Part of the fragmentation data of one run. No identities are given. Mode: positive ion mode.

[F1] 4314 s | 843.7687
93.0688 <5>
95.0844 <32>
97.1000 <14>
107.0842 <8>
109.0997 <24>
111.1155 <6>
119.0839 <4>
121.0993 <9>
123.1152 <14>
124.9980 <5>
133.0994 <4>
135.1148 <7>
137.1307 <7>
147.1148 <4>
149.1301 <7>
151.1459 <4>
159.1145 <4>
163.1465 <4>
177.1611 <3>
184.0706 <100>
185.0748 <8>
289.2490 <10>
513.4928 <4>
527.4738 <5>

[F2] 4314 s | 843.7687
297.2672 <7>
307.3690 <6>
321.2696 <13>
443.7254 <6>
475.7375 <6>
503.6571 <58>
513.5510 <19>
527.5090 <15>
531.5785 <62>
532.2940 <9>
537.6168 <7>
559.6621 <8>
561.7344 <25>
563.6433 <12>
569.6990 <15>
587.6014 <100>
589.4250 <22>
601.6415 <56>
605.5551 <9>
685.7417 <7>
751.8859 <9>
761.9077 <6>
783.0388 <7>
789.8545 <12>
807.7958 <8>
815.0681 <6>
825.9435 <91>
826.5753 <7>

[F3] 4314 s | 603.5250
93.0688 <2>
95.0845 <16>
97.1001 <9>
107.0843 <3>
109.0999 <12>
111.0792 <1>
111.1155 <5>
113.0948 <1>
121.0997 <11>
123.1154 <5>
125.0946 <1>
125.1308 <1>
135.1151 <11>
137.1308 <3>
139.1100 <1>
149.1305 <6>
153.1254 <2>
163.1461 <3>
165.1617 <3>
177.1614 <1>
191.1770 <1>
247.2388 <8>
263.2334 <1>
265.2493 <21>
266.2528 <1>
291.2642 <1>
339.2850 <1>
603.5262 <100>

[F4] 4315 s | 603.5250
135.0747 <6>
149.0762 <9>
151.1129 <4>
163.1277 <3>
165.1337 <4>
247.1495 <23>
263.3009 <7>
265.1783 <100>
291.3284 <4>
303.2697 <3>
319.2409 <7>
321.2527 <26>
339.2373 <25>
341.3844 <3>
347.2763 <4>
511.6011 <3>
529.5751 <20>
547.5825 <8>

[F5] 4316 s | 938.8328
589.7063 <12>
591.6091 <12>
592.6061 <28>
593.6890 <24>
615.8289 <5>
626.5196 <16>
627.7659 <10>
629.6478 <4>
639.7107 <18>
651.5325 <3>
652.6400 <6>
653.6295 <20>
654.7455 <19>
655.5737 <20>
656.4403 <4>
657.7415 <9>
921.9480 <100>

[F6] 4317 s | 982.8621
93.0687 <12>
95.0844 <54>
97.1000 <20>
107.0841 <16>
109.0998 <41>
111.1153 <10>
119.0839 <8>
121.0995 <34>
123.1152 <21>
135.1149 <28>
137.1306 <10>
149.1303 <18>
161.1301 <8>
163.1458 <12>
175.1454 <8>
263.2331 <16>
265.2488 <23>
339.2842 <9>
347.3264 <10>
601.5104 <63>
603.5252 <17>
627.5247 <11>
629.5416 <18>
655.5563 <16>
657.5725 <17>
659.5876 <10>
683.5879 <100>
685.6028 <72>

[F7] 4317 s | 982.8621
384.0879 <5>
574.6031 <5>
592.7986 <10>
599.7755 <7>
601.6959 <19>
603.6575 <6>
605.8338 <5>
615.7018 <6>
631.6835 <14>
655.7680 <4>
657.7084 <5>
673.7421 <4>
683.6993 <22>
685.6656 <19>
694.7540 <4>
710.5609 <8>
740.3390 <6>
841.8914 <8>
895.1979 <6>
922.6007 <5>
924.0345 <8>
925.9279 <8>
936.1143 <5>
946.5966 <5>
947.7017 <6>
964.0503 <24>
965.0558 <28>
966.0165 <100>

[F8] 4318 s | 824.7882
439.3963 <46>
460.7123 <61>
508.4666 <49>
542.7146 <35>
556.4626 <36>
570.5411 <32>
765.6553 <100>
806.8373 <32>
810.0380 <50>

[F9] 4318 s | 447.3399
85.0772 <75>
141.1282 <46>
207.1993 <16>
265.0537 <13>
287.1484 <13>
288.6874 <100>
289.3235 <26>
307.0358 <71>
338.2763 <30>
375.3960 <31>
376.8716 <12>
378.2251 <23>
392.1613 <47>
411.4295 <13>
429.0616 <18>

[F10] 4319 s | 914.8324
95.0842 <43>
97.0999 <23>
109.0996 <31>
111.1147 <10>
121.0990 <14>
123.1145 <23>
135.1143 <23>
137.1306 <19>
143.8174 <6>
149.1300 <9>
177.1649 <8>
184.0706 <100>
293.9482 <7>
313.2701 <11>
409.3348 <9>
415.1155 <8>
457.2393 <7>
490.4266 <8>
554.9774 <7>
555.5037 <8>
556.5040 <16>
573.5168 <15>
574.5203 <20>
602.5615 <13>
629.5429 <8>
630.5348 <13>
658.5672 <14>
802.8986 <6>

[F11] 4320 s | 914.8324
351.2534 <14>
532.8522 <8>
555.6442 <8>
556.5565 <12>
558.0734 <10>
565.6149 <16>
573.5446 <9>
574.5572 <9>
587.5693 <19>
601.5917 <25>
602.6516 <24>
603.8728 <14>
604.5643 <30>
611.6241 <9>
618.6781 <8>
629.5931 <54>
630.5347 <99>
631.6530 <46>
632.6534 <61>
633.6001 <15>
634.7286 <12>
657.6389 <35>
658.6700 <85>
659.6570 <18>
660.7778 <7>
816.9460 <12>
896.8998 <100>
897.8202 <12>

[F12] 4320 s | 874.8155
93.0693 <5>
95.0842 <21>
102.9123 <5>
109.0997 <16>
121.0993 <8>
123.1153 <6>
124.0692 <5>
135.1143 <8>
184.0704 <100>
185.0741 <14>
186.0762 <6>
221.1002 <5>
260.2708 <4>
265.2491 <16>
269.7112 <5>
297.6786 <6>
360.7703 <5>
467.4306 <5>
508.7718 <5>
575.4961 <79>
577.5096 <36>
601.5099 <38>
603.5228 <16>

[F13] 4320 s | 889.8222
95.0844 <15>
97.1000 <21>
109.0995 <20>
123.1163 <16>
146.0795 <10>
184.0703 <100>
220.2779 <11>
254.9781 <11>
348.2611 <10>
415.8825 <10>
590.5162 <23>

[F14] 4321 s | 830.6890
238.2101 <100>
546.6763 <46>
578.4901 <93>
605.4732 <95>
648.5696 <37>
792.9878 <48>
812.7999 <82>
827.7557 <60>

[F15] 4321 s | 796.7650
171.8614 <3>
184.0708 <100>
308.9474 <3>
309.6944 <3>
481.9308 <3>
644.0629 <3>

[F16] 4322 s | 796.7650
184.0523 <89>
247.0123 <9>
320.3258 <9>
378.2826 <7>
436.5369 <7>
448.3109 <10>
478.4942 <11>
497.2517 <12>
509.4224 <21>
523.5173 <94>
525.1066 <12>
537.4583 <24>
551.3760 <19>
579.7373 <10>
602.4154 <9>
634.7681 <16>
643.3931 <11>
650.5868 <8>
651.5175 <19>
654.6877 <15>
713.0424 <17>
733.8378 <17>
737.7310 <100>
741.0294 <7>
750.4564 <19>
752.9122 <13>
779.7035 <57>
782.7767 <11>

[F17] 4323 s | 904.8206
93.0688 <3>
95.0844 <30>
97.1000 <12>
109.0997 <19>
111.1154 <7>
121.0995 <11>
123.1152 <11>
135.1149 <12>
137.1303 <7>
149.1305 <6>
151.1464 <3>
163.1447 <4>
239.2326 <5>
247.2384 <6>
265.2487 <17>
267.2645 <7>
293.2804 <3>
313.2703 <4>
339.2852 <4>
341.3011 <8>
575.4955 <8>
577.5109 <21>
579.5261 <21>
603.5258 <84>
605.5417 <100>
607.5578 <18>
631.5567 <36>
633.5732 <7>

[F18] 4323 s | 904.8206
575.5268 <8>
577.5608 <23>
579.5441 <26>
603.5623 <89>
605.5507 <100>
607.5801 <19>
631.5734 <29>
633.6599 <6>
887.8904 <16>

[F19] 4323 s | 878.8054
95.0843 <31>
97.0998 <10>
109.0997 <19>
111.1152 <7>
121.0996 <7>
123.1151 <11>
135.1147 <8>
137.1304 <6>
151.1461 <4>
165.1616 <4>
184.0703 <9>
239.2334 <15>
247.2382 <4>
265.2491 <14>
267.2652 <7>
313.2682 <7>
339.2822 <4>
341.3006 <4>
549.4783 <5>
551.4949 <8>
577.5105 <100>
579.5258 <99>
605.5410 <89>
607.5529 <6>

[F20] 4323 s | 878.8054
551.5037 <10>
577.5618 <90>
578.6293 <4>
579.5623 <100>
604.9517 <4>
605.7079 <57>
607.7150 <9>
633.8665 <4>
861.9056 <12>

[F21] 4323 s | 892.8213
95.0844 <51>
97.1000 <26>
109.0998 <34>
111.1157 <12>
121.0996 <11>
123.1153 <23>
135.1150 <11>
137.1307 <13>
149.1306 <6>
213.1607 <6>
239.2334 <11>
265.2485 <12>
293.2206 <7>
311.2328 <31>
565.4977 <8>
566.5143 <22>
577.5099 <16>
578.5151 <24>
579.5260 <24>
580.5305 <42>
591.5253 <47>
592.5294 <100>
593.5421 <34>
594.5457 <72>
605.5424 <28>
606.5449 <70>
619.5568 <36>
620.5612 <85>

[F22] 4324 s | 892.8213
311.3286 <26>
370.2910 <10>
379.4143 <12>
384.2934 <10>
552.6229 <14>
560.7495 <12>
565.7241 <100>
566.6313 <78>
577.4871 <16>
579.0054 <16>
579.6974 <16>
591.6523 <10>
592.6818 <70>
593.5640 <15>
594.6769 <56>
605.8532 <20>
606.7348 <23>
609.9235 <14>
619.8005 <22>
620.6643 <39>
637.8782 <29>
639.5053 <29>
651.6862 <36>
713.5083 <14>
742.9243 <10>
876.0505 <27>
876.9144 <21>
885.6506 <13>

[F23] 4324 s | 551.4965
95.0843 <78>
97.0999 <27>
109.0997 <53>
111.1153 <9>
123.1152 <31>
125.1305 <4>
137.1305 <16>
151.1461 <7>
165.1616 <3>
221.2232 <6>
239.2331 <30>
439.1992 <6>
495.2552 <8>
551.4940 <100>

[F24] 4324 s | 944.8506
93.0687 <4>
95.0843 <28>
97.1000 <15>
109.0997 <20>
111.1153 <8>
121.0996 <14>
123.1152 <11>
135.1149 <17>
137.1306 <5>
149.1305 <7>
151.1460 <4>
247.2388 <6>
265.2490 <19>
279.2644 <6>
293.2798 <9>
307.2955 <6>
339.2842 <4>
563.4932 <4>
577.5109 <10>
589.5109 <9>
603.5256 <26>
617.5410 <46>
631.5566 <39>
645.5725 <100>
657.5730 <4>
659.5883 <11>
671.5865 <12>
673.6053 <4>

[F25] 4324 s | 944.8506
549.6657 <1>
563.7662 <1>
577.6414 <1>
589.6166 <2>
591.5848 <1>
593.6633 <1>
603.6584 <5>
611.6447 <2>
614.7221 <1>
617.6932 <9>
618.9169 <1>
619.6353 <1>
631.6959 <5>
643.6038 <1>
645.6405 <15>
647.6497 <1>
657.8680 <1>
659.6992 <2>
660.7246 <1>
661.6608 <2>
662.7186 <4>
663.7142 <1>
671.8245 <1>
909.8253 <1>
926.0460 <1>
926.9303 <1>
927.9575 <6>
944.8497 <100>

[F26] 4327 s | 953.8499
351.3217 <17>
479.5057 <16>
516.2211 <22>
548.5443 <27>
560.3246 <22>
574.5825 <54>
575.8036 <23>
590.5391 <17>
594.5361 <23>
605.5674 <30>
607.6565 <42>
630.6328 <28>
657.8497 <29>
671.8909 <20>
674.6521 <23>
701.9878 <25>
842.0306 <17>
854.1484 <17>
867.2312 <26>
892.7681 <23>
895.8589 <32>
910.6476 <19>
934.0818 <16>
934.9611 <17>
935.9883 <76>
937.1575 <100>
937.9175 <27>
938.7461 <19>

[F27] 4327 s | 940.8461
95.0844 <23>
97.0996 <12>
107.0844 <7>
109.0995 <24>
117.1528 <6>
119.0840 <11>
121.0996 <10>
123.1159 <9>
130.1272 <6>
135.1144 <12>
137.1314 <8>
184.0706 <100>
234.1860 <6>
315.2651 <11>
317.2780 <9>
318.2803 <7>
325.2206 <6>
341.2974 <10>
343.2945 <7>
490.1164 <6>
577.4690 <6>
582.5221 <9>
613.5331 <10>
655.5595 <12>
656.5565 <20>
659.5237 <11>
684.5936 <7>
922.8148 <7>

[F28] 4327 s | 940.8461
591.7219 <11>
592.7432 <8>
593.7064 <10>
613.5402 <8>
639.6462 <3>
640.7677 <7>
641.7992 <5>
655.7137 <3>
656.6584 <5>
657.6144 <3>
658.6826 <5>
921.9945 <3>
922.9824 <11>
923.9081 <100>

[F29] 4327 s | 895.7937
93.0688 <14>
95.0843 <53>
97.0999 <27>
105.0686 <15>
107.0841 <16>
109.0998 <33>
119.0840 <31>
121.0996 <32>
123.1150 <18>
131.0837 <27>
133.0993 <28>
135.1149 <22>
145.0992 <25>
147.1147 <17>
159.1145 <23>
173.1300 <16>
185.1298 <14>
187.1449 <17>
189.1613 <17>
201.1607 <30>
203.1763 <53>
215.1763 <26>
217.1918 <30>
295.2376 <15>
297.2538 <22>
313.2480 <89>
315.2636 <100>
895.7940 <15>

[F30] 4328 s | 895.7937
313.3114 <21>
315.2848 <32>
325.2478 <7>
341.3055 <6>
369.3429 <9>
563.5384 <100>
565.6287 <86>
566.2736 <6>
577.5288 <7>
594.6550 <6>
595.7078 <6>
611.6431 <50>
612.5723 <9>
613.6584 <45>
625.6884 <15>
627.7851 <17>
629.6788 <8>
635.8630 <10>
639.7695 <50>
640.6833 <6>
653.6747 <40>
654.8491 <8>
655.6595 <36>
699.9557 <6>
753.8871 <5>
811.8036 <8>
877.8324 <48>
879.0719 <7>

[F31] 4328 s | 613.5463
93.0689 <47>
95.0136 <20>
95.0844 <97>
97.1000 <73>
105.0683 <40>
107.0839 <26>
109.1002 <62>
111.1151 <30>
117.0679 <26>
119.0845 <41>
121.0996 <100>
130.8251 <18>
131.0839 <30>
133.0993 <33>
135.1150 <57>
138.9466 <19>
149.1299 <21>
161.1305 <23>
175.1479 <22>
203.1764 <25>
228.0716 <18>
287.0434 <18>
297.2520 <50>
315.2635 <54>
335.7119 <20>
351.1431 <21>
404.3477 <17>
598.9365 <17>

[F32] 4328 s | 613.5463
133.1417 <11>
171.1331 <17>
183.1879 <7>
187.1778 <10>
225.1975 <38>
226.2698 <8>
231.2357 <17>
253.2341 <8>
261.1210 <10>
263.2164 <10>
269.1996 <10>
273.2823 <9>
281.2635 <29>
297.2561 <100>
298.1507 <13>
301.2849 <9>
305.3150 <12>
325.3101 <9>
327.3157 <22>
331.2971 <20>
345.2013 <9>
353.4178 <20>
371.3195 <81>
373.2807 <22>
389.1717 <13>
399.3416 <9>
577.1428 <16>
595.7385 <18>

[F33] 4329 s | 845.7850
95.0843 <46>
97.0636 <7>
97.0999 <100>
107.0840 <6>
109.0997 <32>
111.1153 <55>
121.0994 <21>
123.1151 <18>
125.0945 <7>
125.1306 <15>
135.1149 <24>
137.1307 <9>
139.1097 <14>
149.1303 <18>
163.1461 <12>
165.1613 <6>
167.1398 <8>
177.1614 <9>
181.1560 <8>
184.0704 <47>
239.2338 <6>
247.2392 <18>
257.2438 <61>
265.2487 <19>
563.5306 <11>
577.5124 <13>
589.5440 <12>
845.7776 <19>

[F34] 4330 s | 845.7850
307.3325 <4>
321.2779 <6>
563.5771 <72>
571.5912 <5>
577.5254 <18>
589.6073 <100>
603.5756 <4>

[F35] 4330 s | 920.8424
564.5885 <11>
565.5530 <9>
577.5948 <11>
578.5745 <30>
579.6013 <18>
590.6246 <8>
591.6072 <23>
592.5813 <53>
593.5734 <45>
604.6179 <13>
605.5643 <29>
606.5972 <69>
607.6888 <83>
617.6860 <14>
618.6421 <62>
619.6415 <88>
620.6100 <100>
621.5980 <100>
632.6784 <12>
633.6643 <26>
634.6763 <11>
635.6817 <18>
645.6996 <9>
646.7039 <32>
647.7058 <54>
649.4073 <10>
902.8553 <11>
903.9609 <81>

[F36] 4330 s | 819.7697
95.0844 <18>
97.1000 <61>
101.0578 <4>
103.0741 <8>
109.0996 <13>
111.1155 <27>
117.0894 <5>
121.0992 <3>
123.1153 <4>
125.0952 <3>
125.1310 <6>
126.8340 <3>
135.1138 <4>
137.1309 <5>
184.0704 <16>
187.1674 <5>
239.2362 <3>
257.2437 <100>
362.3033 <4>
618.8484 <3>
758.1069 <3>
815.6219 <3>

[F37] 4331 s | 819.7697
537.6110 <12>
551.5545 <13>
563.5759 <100>
591.6337 <4>

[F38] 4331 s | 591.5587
93.0688 <4>
95.0844 <41>
96.0878 <6>
97.1000 <100>
98.1033 <24>
107.0842 <6>
109.0999 <28>
110.1032 <6>
111.1155 <50>
112.1187 <12>
121.0996 <15>
122.1028 <3>
123.1154 <14>
125.1309 <9>
135.1149 <14>
137.1305 <6>
149.1305 <8>
151.1462 <3>
163.1459 <3>
247.2381 <4>
265.2489 <7>

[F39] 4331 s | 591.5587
123.1454 <11>
135.0793 <19>
137.1132 <12>
141.1469 <6>
149.1640 <12>
150.1645 <8>
151.1841 <7>
155.1611 <7>
165.1924 <16>
177.1222 <15>
178.1383 <7>
179.1920 <9>
192.2447 <8>
219.0722 <8>
221.1530 <7>
247.2020 <11>
253.2232 <16>
265.3163 <22>
281.3482 <7>
289.3000 <51>
290.2878 <60>
307.3037 <92>
308.2983 <100>
309.3706 <36>
321.3820 <11>
323.3706 <21>
324.3273 <17>
335.3456 <17>

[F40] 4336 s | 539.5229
99.1023 <22>
113.1060 <13>
114.0219 <7>
137.1404 <16>
141.1541 <8>
142.1369 <11>
143.0900 <9>
155.1568 <34>
157.1839 <8>
170.2196 <57>
171.1835 <12>
183.1695 <17>
194.2278 <6>
198.1951 <12>
221.1991 <9>
225.2689 <16>
226.2845 <73>
227.2074 <20>
264.2140 <33>
271.1020 <7>
281.2253 <46>
282.2623 <100>
283.3170 <62>
297.3497 <31>
298.3072 <63>
299.3192 <57>
521.5573 <11>
527.2072 <6>

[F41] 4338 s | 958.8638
93.0687 <3>
95.0843 <23>
97.0998 <12>
107.0840 <3>
109.0997 <15>
111.1153 <7>
121.0995 <11>
123.1151 <9>
135.1148 <11>
137.1304 <4>
149.1302 <6>
163.1458 <3>
247.2384 <6>
265.2486 <19>
293.2794 <8>
321.3104 <7>
339.2842 <4>
575.4949 <5>
577.5101 <14>
603.5254 <40>
631.5561 <46>
659.5869 <100>
685.6017 <11>
687.6174 <5>

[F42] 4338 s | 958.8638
575.5096 <6>
577.5546 <17>
603.5513 <49>
631.5994 <64>
657.7584 <3>
659.6179 <100>
660.4044 <3>
685.7177 <11>
687.6647 <6>
941.9148 <41>

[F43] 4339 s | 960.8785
95.0843 <42>
96.0875 <9>
97.0999 <20>
109.0997 <24>
110.1031 <9>
111.1154 <8>
121.0993 <17>
123.1151 <17>
135.1148 <20>
149.1307 <9>
265.2488 <23>
266.2526 <16>
321.3100 <7>
322.3145 <9>
577.4995 <8>
578.5160 <9>
579.5170 <12>
603.5251 <9>
604.5298 <34>
605.5303 <38>
631.5566 <12>
632.5597 <41>
633.5618 <44>
659.5852 <19>
660.5896 <78>
661.5932 <100>
686.6059 <12>
687.6149 <10>

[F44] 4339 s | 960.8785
510.6871 <5>
538.9478 <6>
565.6132 <8>
566.7756 <9>
576.6876 <5>
577.6317 <18>
578.6070 <32>
579.6451 <18>
603.6902 <7>
604.6058 <37>
605.6283 <43>
631.6478 <13>
632.5988 <72>
633.6174 <45>
634.7284 <8>
648.0947 <7>
649.4141 <6>
651.7148 <7>
659.7472 <19>
660.7113 <71>
661.7126 <89>
664.5058 <6>
686.5577 <12>
687.7977 <6>
688.5398 <16>
689.8104 <5>
714.5288 <11>
943.9315 <100>

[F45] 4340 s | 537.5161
95.0842 <33>
97.0996 <14>
109.0997 <26>
111.1149 <9>
123.1145 <13>
123.9744 <5>
160.8142 <5>
167.0286 <7>
239.2330 <31>
246.8241 <6>
257.2436 <8>
273.9813 <6>
297.2750 <21>
375.6775 <6>
410.8442 <8>
457.9174 <7>
465.7522 <7>
537.5153 <100>

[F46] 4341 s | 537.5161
113.0933 <7>
123.0403 <5>
127.1423 <7>
137.1215 <5>
141.1243 <28>
151.1416 <7>
155.1023 <20>
169.1419 <17>
183.1411 <8>
183.9124 <3>
225.1970 <45>
239.2770 <22>
263.2963 <20>
281.2994 <100>
282.0651 <5>
297.3116 <38>
309.3512 <3>
503.0482 <3>
504.1539 <5>
519.5752 <9>
520.2271 <23>
521.2230 <7>

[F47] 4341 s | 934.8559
95.0844 <50>
96.0876 <16>
97.0999 <32>
109.0997 <40>
111.1152 <16>
121.0996 <17>
123.1150 <21>
135.1152 <19>
137.1303 <12>
239.2325 <11>
265.2481 <19>
266.2523 <19>
293.2791 <10>
321.3115 <10>
550.4830 <11>
577.5088 <16>
578.5140 <53>
579.5166 <42>
605.5393 <20>
606.5443 <62>
607.5483 <62>
632.5594 <31>
633.5659 <54>
634.5754 <69>
635.5787 <100>
659.5849 <12>
660.5889 <40>
661.5928 <61>

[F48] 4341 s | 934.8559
550.5756 <12>
551.5431 <10>
552.5571 <3>
553.5474 <4>
577.5814 <19>
578.6041 <51>
579.5911 <42>
603.6677 <3>
604.6029 <8>
605.6428 <38>
606.6245 <79>
607.6093 <77>
631.6495 <11>
632.6221 <40>
633.6732 <65>
634.6613 <85>
635.6427 <100>
659.6509 <12>
660.6985 <47>
661.6835 <63>
662.7562 <4>
663.7448 <5>
688.8458 <5>
689.8278 <6>
917.1957 <7>
917.8953 <74>

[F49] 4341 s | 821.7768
257.2042 <3>
385.2700 <3>
536.6310 <3>
538.6180 <18>
539.5697 <13>
551.6552 <5>
552.6118 <7>
553.5412 <5>
563.6364 <12>
564.6793 <73>
565.6172 <100>
567.6206 <3>
592.6619 <6>
804.5813 <3>
805.6825 <4>

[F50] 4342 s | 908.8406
95.0843 <38>
96.0875 <8>
97.0999 <17>
109.0996 <29>
110.1030 <7>
111.1151 <12>
121.1000 <8>
123.1154 <16>
137.1304 <9>
151.1453 <7>
184.0705 <89>
239.2325 <9>
265.2500 <8>
266.2525 <7>
552.4974 <9>
553.5004 <8>
578.5126 <20>
579.5200 <25>
580.5269 <35>
581.5320 <35>
605.5413 <23>
606.5444 <92>
607.5488 <100>
608.5599 <37>
609.5627 <46>
633.5696 <11>
634.5749 <53>
635.5786 <55>

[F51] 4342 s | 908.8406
551.5897 <4>
552.5751 <10>
553.5707 <6>
577.6014 <5>
578.5979 <16>
579.5826 <24>
580.5891 <34>
581.5669 <29>
605.5939 <25>
606.6082 <86>
607.6005 <100>
608.5809 <33>
609.6047 <39>
633.6208 <8>
634.6699 <36>
635.6069 <42>
663.6429 <4>
891.8818 <22>

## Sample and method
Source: Homo sapiens
Acquired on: LTQ Orbitrap Velos
Preparation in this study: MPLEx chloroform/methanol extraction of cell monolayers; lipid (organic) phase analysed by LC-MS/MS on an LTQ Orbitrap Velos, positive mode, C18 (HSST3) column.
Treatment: pandemic H1N1 influenza virus (Cal04)
Material: cultured lung cells, lipid extract
Time: 48 h
Strain: Calu-3
Method: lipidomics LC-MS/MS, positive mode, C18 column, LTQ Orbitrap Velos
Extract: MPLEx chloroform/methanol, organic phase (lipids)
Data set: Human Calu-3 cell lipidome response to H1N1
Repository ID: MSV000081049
